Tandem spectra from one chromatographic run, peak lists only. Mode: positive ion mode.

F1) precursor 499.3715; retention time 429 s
499.369 100
490.859 67
493.331 47
491.359 37
177.088 34
491.860 19
392.743 17
493.838 13
393.253 13
133.084 11
497.350 11
105.031 11
395.740 10
496.417 10
178.092 8
492.040 7
201.111 7
384.740 7
482.385 7
264.187 7
287.167 6
469.013 6
295.682 6
311.179 6
380.788 6
457.290 6
468.832 6
490.925 6

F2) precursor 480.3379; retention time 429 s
471.322 100
468.841 78
469.344 68
480.338 46
477.356 43
477.857 39
471.823 34
177.109 28
469.849 25
133.084 24
470.344 18
373.213 17
373.710 16
472.322 15
460.829 12
276.151 12
478.358 11
377.206 10
243.143 10
221.136 9
374.214 9
333.185 9
188.101 8
285.274 8
298.169 8
232.125 8
370.736 8
427.296 8

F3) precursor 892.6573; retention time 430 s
892.657 100
876.645 7
875.634 6
227.122 3
311.292 3
275.089 2
877.636 2
365.146 2
193.096 2
397.245 2
133.087 2
177.111 2
199.112 2
353.206 2
667.833 2
479.382 2
519.359 2
700.541 2
181.094 2
283.155 2
330.311 2
595.406 2
227.167 2
243.150 2
617.368 2
806.883 2
123.121 2
313.688 2

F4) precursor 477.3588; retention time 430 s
468.846 100
477.356 76
469.344 70
471.320 36
371.236 24
471.824 15
362.219 14
254.140 13
472.328 11
133.084 10
191.098 8
330.239 8
373.218 8
373.721 8
469.837 8
447.324 7
449.796 7
463.124 7
105.051 7
265.164 7
285.276 7
370.737 7
446.828 7
460.835 7
327.756 7
369.238 7
410.372 7
221.123 6

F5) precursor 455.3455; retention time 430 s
446.832 100
449.311 74
447.333 66
449.808 56
455.342 42
447.834 35
351.198 25
340.208 16
349.220 16
133.083 16
351.704 14
438.317 14
438.825 14
340.708 13
450.310 13
349.782 12
348.722 10
221.135 10
285.279 9
349.726 9
265.167 8
438.241 8
448.298 7
95.084 7
177.112 7
318.204 7
436.368 7
448.494 6

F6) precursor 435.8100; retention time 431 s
427.296 100
435.810 51
424.817 36
427.795 34
329.185 32
425.317 25
417.334 21
318.194 21
329.682 18
433.334 14
428.293 13
416.313 12
254.137 11
177.110 10
276.159 10
285.276 9
319.194 8
416.801 8
425.817 8
337.680 7
428.363 7
426.322 7
188.098 6
309.186 6
133.085 6
210.116 6
413.758 6
433.830 6

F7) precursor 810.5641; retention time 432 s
810.562 100
806.604 15
807.612 10
493.316 5
295.193 4
338.108 4
808.668 4
808.617 3
141.087 3
479.347 3
341.270 3
393.304 3
570.347 3
780.463 3
808.725 2
419.236 2
720.936 2
116.079 2
177.087 2
290.183 2
408.237 2
133.083 2
134.089 2
147.116 2
159.124 2
465.129 2
473.285 2
608.239 2

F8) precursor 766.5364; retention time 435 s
766.537 100
762.581 14
365.144 13
342.196 12
179.127 10
763.585 9
477.173 9
133.081 9
418.768 9
678.479 8
168.100 8
169.057 8
123.121 8
227.077 8
264.862 8
298.155 8
298.276 8
268.150 7
388.277 7
419.301 7
621.271 7
143.104 7
241.136 7
281.188 7
365.123 7
533.371 7
756.981 7
764.999 7

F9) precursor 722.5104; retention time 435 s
722.510 100
283.262 26
720.972 16
718.551 10
284.268 9
719.555 7
720.601 6
285.269 5
337.093 5
720.481 5
719.004 4
102.067 4
365.129 4
254.142 3
386.313 3
118.093 3
305.155 3
604.346 3
701.516 3
119.087 3
243.119 3
437.236 3
719.460 3
720.855 3
287.190 2
331.331 2
374.736 2
702.544 2

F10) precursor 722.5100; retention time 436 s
722.512 100
283.263 14
720.983 13
133.087 12
718.547 12
381.112 10
337.098 10
365.131 10
177.091 8
719.562 8
720.343 7
123.041 6
232.132 6
417.288 6
701.535 6
483.784 6
689.460 6
338.089 5
207.213 5
371.212 5
400.254 5
411.360 5
168.995 5
193.134 5
125.061 5
199.126 5
285.300 5
309.179 5

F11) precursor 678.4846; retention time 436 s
365.133 100
678.481 88
337.104 47
366.138 22
338.106 15
283.262 11
675.534 9
284.263 7
339.113 5
675.471 5
188.113 4
345.163 4

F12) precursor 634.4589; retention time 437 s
634.458 100
337.101 27
283.259 17
365.135 16
284.263 12
631.509 11
631.232 8
631.462 7
311.293 7
265.167 7
630.511 6
318.669 6
325.203 6
175.108 5
281.194 5
298.059 5
279.231 5
291.119 5
613.469 5
614.484 5
191.139 5
216.183 5
338.107 5
115.075 5
224.127 5
287.281 5
299.025 5
366.116 5

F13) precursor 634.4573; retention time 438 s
634.459 100
337.105 26
283.262 17
614.487 10
338.114 9
177.115 7
632.912 6
615.482 6
631.457 6
284.262 5
444.850 5
133.086 4
125.059 4
329.210 4
371.227 4
305.127 4
375.233 4
630.718 4
232.939 4
297.257 4
324.186 4
416.261 4
612.448 4
255.226 4
333.143 4
443.355 4
594.310 4
611.680 4

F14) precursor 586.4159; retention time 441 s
283.260 100
586.414 69
284.263 25
577.902 19
285.271 13
133.081 11
578.399 11
584.403 11
177.088 10
578.906 9
320.186 9
584.470 8
151.099 8
583.613 8
482.276 7
584.422 7
262.251 7
280.262 7
295.696 7
296.192 7
583.892 7
124.076 6
139.113 6
314.272 6
319.184 6
377.706 6
437.318 6
445.786 6

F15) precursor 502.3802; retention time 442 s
502.380 100
177.090 37
365.130 17
498.580 17
105.032 16
123.008 16
486.341 15
205.118 14
264.080 14
151.107 14
203.111 14
363.291 14
422.998 14
469.319 14
178.094 13
244.786 13
245.138 13
259.961 13
283.269 13
314.294 13
337.209 13
354.171 13
377.188 13
470.370 13
499.282 13
246.148 12
470.331 12
107.084 12

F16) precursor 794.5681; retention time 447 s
794.565 100
337.105 33
105.033 25
790.626 20
481.267 20
228.800 15
523.322 15
463.321 14
184.078 14
227.128 13
352.889 13
365.132 13
679.464 13
165.085 12
295.187 12
109.098 12
375.068 12
448.346 12
789.431 12
379.203 11
456.274 11
554.318 11
580.769 11
607.258 11
607.405 11
131.070 11
159.114 11
377.289 11

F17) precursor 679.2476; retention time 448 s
365.134 100
337.102 67
366.138 31
338.106 12
367.140 7

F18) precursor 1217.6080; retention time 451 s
1217.607 100
201.107 10
1214.664 8
745.338 6
1213.644 5
799.400 5
255.158 4
273.170 4
570.247 4
945.442 4
695.372 4
841.407 3
946.434 3
1215.698 3
842.416 3
897.483 3
111.043 3
257.162 3
673.355 3
1174.069 3
203.064 3
271.152 3
545.241 3
1215.765 3
205.107 3
905.416 3
907.295 3
999.502 3

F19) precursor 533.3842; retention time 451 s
309.276 100
533.386 67
524.867 41
525.372 30
531.367 27
141.113 17
310.279 14
483.688 14
513.391 12
123.112 11
337.115 11
93.067 11
241.207 11
521.023 11
95.082 10
233.083 10
304.683 10
425.454 10
441.389 10
199.123 10
295.696 10
452.396 9
123.077 9
234.081 9
241.185 9
301.136 9
527.357 9
222.834 9

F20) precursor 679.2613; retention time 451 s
365.135 100
337.102 56
366.136 46
338.106 16
367.141 7
283.263 5
339.101 4

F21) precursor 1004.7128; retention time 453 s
1004.712 100
309.277 74
310.281 54
1001.733 22
663.472 13
964.116 13
703.485 12
1002.734 11
265.261 11
108.087 10
353.184 10
393.268 10
623.454 10
353.326 9
533.362 9
300.284 9
661.507 9
986.542 9
417.020 9
425.221 9
689.492 9
818.285 9
891.947 9
181.045 8
311.275 8
365.160 8
414.357 8
509.327 8

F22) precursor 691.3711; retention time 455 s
691.366 100
571.419 37
689.471 20
688.537 14
353.071 13
689.415 13
568.857 11
227.122 10
338.109 10
500.385 10
107.088 9
159.114 9
179.111 9
199.125 9
207.133 9
451.365 9
177.110 9
389.790 9
311.297 8
321.108 8
381.261 8
481.347 8
628.413 8
632.326 8
653.478 8
117.089 8
133.087 8
232.220 8

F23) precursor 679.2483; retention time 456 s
365.134 100
337.103 40
366.137 21
338.105 8
367.144 4

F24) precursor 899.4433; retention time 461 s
177.202 100
377.433 47
577.666 41
105.099 26
578.667 17
178.204 16
378.437 12
777.895 8
111.115 7
201.239 7
705.794 6
778.896 6
123.119 4

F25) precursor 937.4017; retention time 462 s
189.227 100
400.165 93
859.601 93
934.233 93
131.169 86
219.199 86
535.590 86
564.785 86
658.814 82
761.780 82
353.953 79
623.814 79
625.862 79
197.133 71
293.255 71
293.306 71
375.039 71
111.118 68
260.825 68
483.657 68
592.758 68
824.058 68
882.865 68
923.287 68
935.246 64

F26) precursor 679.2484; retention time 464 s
365.135 100
366.135 34
337.105 31
338.106 11
677.441 7

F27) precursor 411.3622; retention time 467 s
411.359 100
177.090 14
396.420 12
137.130 9
252.056 8
189.162 6
173.067 6
95.084 5
227.176 5
103.049 5
105.070 5
163.144 5
350.185 5
401.113 5
173.093 5
201.055 5
211.141 5
251.044 5
253.260 5
394.389 5
396.369 5
111.041 4
171.116 4
91.049 4
129.061 4
185.126 4
263.102 4
108.020 4

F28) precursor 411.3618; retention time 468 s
411.359 100
396.414 12
177.089 10
351.143 5
393.350 5
170.119 3
175.108 3
178.093 3
397.425 3
244.236 3
155.087 3
191.172 3
243.216 2
277.142 2
201.111 2
273.026 2
314.273 2
91.055 2
98.071 2
123.046 2
123.936 2
235.165 2
391.351 2
123.115 2
366.405 2
388.156 2
105.065 2
131.068 2

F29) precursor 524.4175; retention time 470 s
521.340 100
521.214 76
522.351 45
522.216 37
479.401 30
105.034 16
211.133 15
185.121 14
143.083 14
239.158 14
486.370 14
179.071 13
506.339 13
237.148 13
242.261 13
509.376 13
247.209 12
341.204 12
96.050 11
210.051 11
227.086 11
231.058 11
121.062 11
125.099 11
391.240 11
483.339 11
484.353 11
315.288 9

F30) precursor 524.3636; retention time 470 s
524.363 100
522.210 27
521.211 15
521.342 12
522.335 12
507.366 8
517.883 7
249.173 7
105.034 5
314.258 5
507.406 5
512.099 5
317.141 5
459.432 5
193.118 5
245.129 5
309.288 5
265.140 5
221.010 4
322.096 4
486.350 4
148.118 4
151.138 4
483.348 4
506.356 4
149.938 4
210.120 4
229.137 4

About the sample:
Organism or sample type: Homo sapiens
MS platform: maXis
Material: skin swab
Study: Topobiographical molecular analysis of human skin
